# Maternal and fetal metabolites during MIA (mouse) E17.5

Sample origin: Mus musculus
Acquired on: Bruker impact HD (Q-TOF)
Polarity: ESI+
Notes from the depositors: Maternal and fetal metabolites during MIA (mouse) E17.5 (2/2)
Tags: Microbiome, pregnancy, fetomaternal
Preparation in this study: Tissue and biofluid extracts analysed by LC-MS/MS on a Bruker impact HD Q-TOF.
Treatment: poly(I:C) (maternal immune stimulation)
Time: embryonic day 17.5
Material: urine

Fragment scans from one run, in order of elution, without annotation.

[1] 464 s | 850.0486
80.946   9
143.056   12
284.986   8
308.938   9
339.955   8
808.004   100
808.979   9
809.023   16
810.006   10
850.048   53

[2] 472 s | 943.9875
135.003   9
158.966   9
228.925   8
398.937   10
399.203   8
434.948   9
558.802   9
662.628   9
818.333   10
943.986   100

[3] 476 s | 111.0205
78.995   26
79.998   24
87.003   86
88.002   68
88.023   21
94.006   37
97.008   97
98.007   45
106.013   100
109.018   96

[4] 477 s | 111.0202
87.006   76
88.006   50
88.020   89
96.008   97
97.010   100
99.013   55
100.014   57
106.016   58
109.018   31
111.019   27

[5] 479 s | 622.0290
204.976   6
225.167   7
246.926   6
269.929   11
331.954   10
384.836   7
476.001   11
484.677   6
559.018   6
622.022   100

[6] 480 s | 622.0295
83.024   9
230.929   10
232.919   10
249.881   8
270.063   10
311.943   10
433.063   8
540.014   8
558.024   8
622.030   100

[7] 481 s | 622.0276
244.931   8
247.928   7
278.791   12
311.020   9
337.107   8
455.985   10
478.993   10
540.010   12
619.399   8
622.027   100

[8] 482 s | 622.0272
80.949   13
253.015   8
274.930   9
307.908   9
393.969   10
434.942   9
507.829   10
526.960   9
540.011   9
622.026   100

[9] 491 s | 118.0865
76.933   4
118.087   100

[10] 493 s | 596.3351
86.098   3
125.004   2
166.068   3
184.074   100
185.076   13
403.855   2
501.758   2
535.203   2
594.316   4
596.334   42

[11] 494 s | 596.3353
81.957   1
125.000   3
146.983   2
184.073   100
185.076   6
489.202   1
509.687   1
535.233   1
594.314   3
596.335   56

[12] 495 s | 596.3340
125.000   11
184.073   100
185.077   5
215.995   2
318.150   2
411.945   2
464.512   2
594.283   2
594.327   3
596.340   65

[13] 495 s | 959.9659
167.001   17
258.874   13
270.736   15
476.692   13
484.824   13
532.931   17
630.317   13
763.864   16
958.019   21
959.967   100

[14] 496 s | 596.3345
80.947   13
125.002   14
184.073   100
185.076   20
242.282   11
366.969   9
492.367   10
500.393   10
594.327   25
596.331   90

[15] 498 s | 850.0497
125.991   9
266.925   9
362.756   8
418.785   10
431.957   16
675.984   27
763.690   8
808.005   100
809.014   32
850.052   32

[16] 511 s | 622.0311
133.083   43
298.872   40
433.052   48
439.836   40
476.014   70
482.072   56
507.918   44
558.013   100
587.903   54
619.367   46

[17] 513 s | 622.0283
80.949   15
212.919   7
265.053   8
391.796   11
414.871   6
540.009   8
564.891   7
596.184   7
619.358   7
622.028   100

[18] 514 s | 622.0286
245.936   14
421.814   11
475.991   11
520.784   11
522.053   10
540.001   14
570.467   13
619.363   24
620.380   11
622.030   100

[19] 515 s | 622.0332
247.936   9
268.310   10
289.852   9
306.943   9
444.812   8
476.004   10
478.995   13
606.008   9
619.361   12
622.030   100

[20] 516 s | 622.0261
267.945   9
274.932   9
289.017   11
290.923   7
306.243   7
388.879   7
413.995   8
502.081   7
619.638   7
622.029   100

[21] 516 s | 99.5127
74.941   24
76.921   32
87.004   49
96.013   94
97.007   100
98.009   56

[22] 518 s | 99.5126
77.014   11
87.006   24
88.005   33
95.909   15
96.010   100
97.010   99
97.026   24

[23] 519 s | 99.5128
87.007   15
88.026   34
89.001   18
95.982   15
96.014   28
97.009   100
97.030   20
98.005   30

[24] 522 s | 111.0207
87.004   23
88.003   70
96.010   22
97.010   100
99.011   17
100.013   30
106.015   58
109.019   32
109.034   21
111.020   18

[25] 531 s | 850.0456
124.995   6
439.988   6
669.782   6
675.997   12
770.068   6
807.935   10
808.003   100
809.003   22
810.014   7
850.046   42

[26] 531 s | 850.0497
258.915   7
299.930   7
367.947   8
388.987   9
451.923   10
525.932   9
675.983   12
807.995   100
808.998   24
850.041   71

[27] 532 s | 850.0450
175.115   7
248.913   7
299.929   11
319.937   8
431.962   7
563.968   7
676.005   8
807.998   100
809.007   12
850.048   36

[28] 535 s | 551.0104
102.095   31
115.964   48
172.069   38
308.985   33
507.825   35
519.500   40
527.995   100
539.493   40
540.002   37
549.313   32

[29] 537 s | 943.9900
83.023   12
140.072   8
493.603   8
747.062   8
776.007   8
822.699   8
855.541   8
857.795   8
882.849   9
943.994   100

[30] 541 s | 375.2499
163.008   7
173.130   9
187.023   6
193.005   6
194.099   11
230.045   6
262.911   9
272.911   8
290.915   8
375.252   100
